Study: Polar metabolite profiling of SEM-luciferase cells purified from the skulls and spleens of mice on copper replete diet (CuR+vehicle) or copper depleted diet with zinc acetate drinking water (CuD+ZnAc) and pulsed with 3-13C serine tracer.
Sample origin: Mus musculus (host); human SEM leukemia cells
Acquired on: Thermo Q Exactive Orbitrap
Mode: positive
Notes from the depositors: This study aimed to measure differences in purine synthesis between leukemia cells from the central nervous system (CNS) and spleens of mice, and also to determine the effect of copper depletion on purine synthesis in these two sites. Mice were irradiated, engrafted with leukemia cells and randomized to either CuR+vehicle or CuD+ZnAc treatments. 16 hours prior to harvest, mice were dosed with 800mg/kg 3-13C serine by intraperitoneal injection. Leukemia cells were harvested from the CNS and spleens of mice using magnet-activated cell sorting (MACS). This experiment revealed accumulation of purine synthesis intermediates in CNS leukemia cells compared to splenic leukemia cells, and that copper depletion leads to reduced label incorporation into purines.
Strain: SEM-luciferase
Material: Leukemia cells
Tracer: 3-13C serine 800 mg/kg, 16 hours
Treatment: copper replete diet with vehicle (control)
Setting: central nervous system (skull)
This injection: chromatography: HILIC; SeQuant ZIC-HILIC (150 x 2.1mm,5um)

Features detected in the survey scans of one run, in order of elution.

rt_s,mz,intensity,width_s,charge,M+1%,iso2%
621,200.091,1.1e5,23,-,-,-
623,247.087,7.5e5,25,1,22,-
623,601.916,6.0e5,13,1,28,-
623,136.058,5.2e5,15,-,-,-
623,410.003,3.2e5,15,-,-,-
623,551.934,2.7e5,17,-,-,-
623,437.067,2.6e5,48,-,-,-
623,350.057,2.4e5,56,-,-,-
623,564.888,2.0e5,17,-,-,-
623,473.235,1.4e5,73,-,-,-
623,753.940,1.4e5,6,-,-,-
623,127.050,1.2e5,13,-,-,-
624,545.925,7.2e5,16,1,21,-
624,508.020,4.0e5,13,-,-,-
624,691.036,3.7e5,15,-,-,-
624,530.938,3.4e5,15,-,-,-
624,346.108,2.5e5,16,-,-,-
624,252.987,2.2e5,45,-,-,-
624,794.027,1.9e5,12,-,-,-
624,508.042,1.7e5,9,-,-,-
624,267.187,1.5e5,21,-,-,-
624,566.022,1.4e5,6,-,-,-
624,424.341,1.4e5,20,-,-,-
624,175.147,1.4e5,103,-,-,-
624,732.519,1.2e5,7,-,-,-
624,226.068,1.1e5,6,-,-,-
624,148.096,1.1e5,8,-,-,-
625,508.009,1.0e6,15,-,-,-
625,508.001,7.0e5,14,-,-,-
625,586.942,4.4e5,13,1,35,-
625,531.937,3.5e5,14,-,-,-
625,139.017,2.6e5,17,-,-,-
625,936.008,2.5e5,10,-,-,-
625,525.998,2.0e5,14,-,-,-
625,396.177,1.6e5,76,-,-,-
625,119.035,1.2e5,14,-,-,-
625,210.074,1.2e5,20,-,-,-
625,665.431,1.1e5,12,-,-,-
625,184.005,1.0e5,6,-,-,-
625,295.142,1.0e5,18,-,-,-
625,279.061,1.0e5,8,-,-,-
626,120.065,1.0e6,120,-,-,-
626,186.015,2.7e5,14,-,-,-
626,855.036,1.4e5,12,-,-,-
626,671.972,1.4e5,12,-,-,-
626,790.590,1.2e5,22,-,-,-
626,150.058,1.1e5,16,-,-,-
627,184.081,3.6e5,28,-,-,-
627,208.168,1.4e5,35,-,-,-
627,310.099,1.4e5,157,-,-,-
628,112.075,1.3e5,113,-,-,-
628,133.079,1.3e5,43,-,-,-
628,155.010,1.0e5,9,-,-,-
630,708.047,7.6e5,15,1,28,-
630,912.979,3.9e5,14,-,-,-
630,184.064,3.2e5,17,-,-,-
630,134.117,2.0e5,30,-,-,-
630,194.084,1.8e5,60,-,-,-
630,113.034,1.6e5,22,-,-,-
630,368.297,1.4e5,74,-,-,-
630,533.354,1.4e5,42,-,-,-
630,102.091,1.4e5,27,-,-,-
630,419.091,1.4e5,41,-,-,-
630,294.105,1.3e5,21,-,-,-
630,128.034,1.1e5,7,-,-,-
630,114.110,1.1e5,13,-,-,-
631,567.028,1.1e6,15,1,23,-
631,97.026,4.1e5,18,-,-,-
631,164.127,3.4e5,45,-,-,-
631,730.030,1.5e5,15,-,-,-
631,256.169,1.3e5,14,-,-,-
632,419.013,9.2e5,15,1,14,-
632,191.065,6.1e5,16,-,-,-
632,734.027,3.2e5,12,-,-,-
632,438.195,2.4e5,104,-,-,-
632,610.993,1.6e5,14,-,-,-
632,604.982,1.5e5,14,-,-,-
632,191.163,1.3e5,81,-,-,-
632,347.151,1.3e5,14,-,-,-
632,188.127,1.2e5,29,-,-,-
632,96.044,1.0e5,9,-,-,-
633,545.994,1.2e6,15,-,-,-
633,911.977,1.2e6,15,-,-,-
633,97.028,8.0e5,20,-,-,-
633,808.980,6.3e5,12,1,26,-
633,431.359,3.3e5,118,-,-,-
633,363.075,3.3e5,57,-,-,-
633,871.031,3.1e5,13,1,53,-
633,274.963,2.6e5,15,-,-,-
633,826.007,2.2e5,9,-,-,-
633,227.063,1.9e5,20,-,-,-
633,137.058,1.9e5,31,-,-,-
633,913.982,1.7e5,17,-,-,-
633,933.957,1.6e5,9,-,-,-
633,230.170,1.4e5,49,-,-,-
633,353.308,1.4e5,36,-,-,-
633,154.086,1.4e5,12,-,-,-
633,261.053,1.2e5,12,-,-,-
633,196.096,1.0e5,24,-,-,-
634,307.021,3.1e5,16,-,-,-
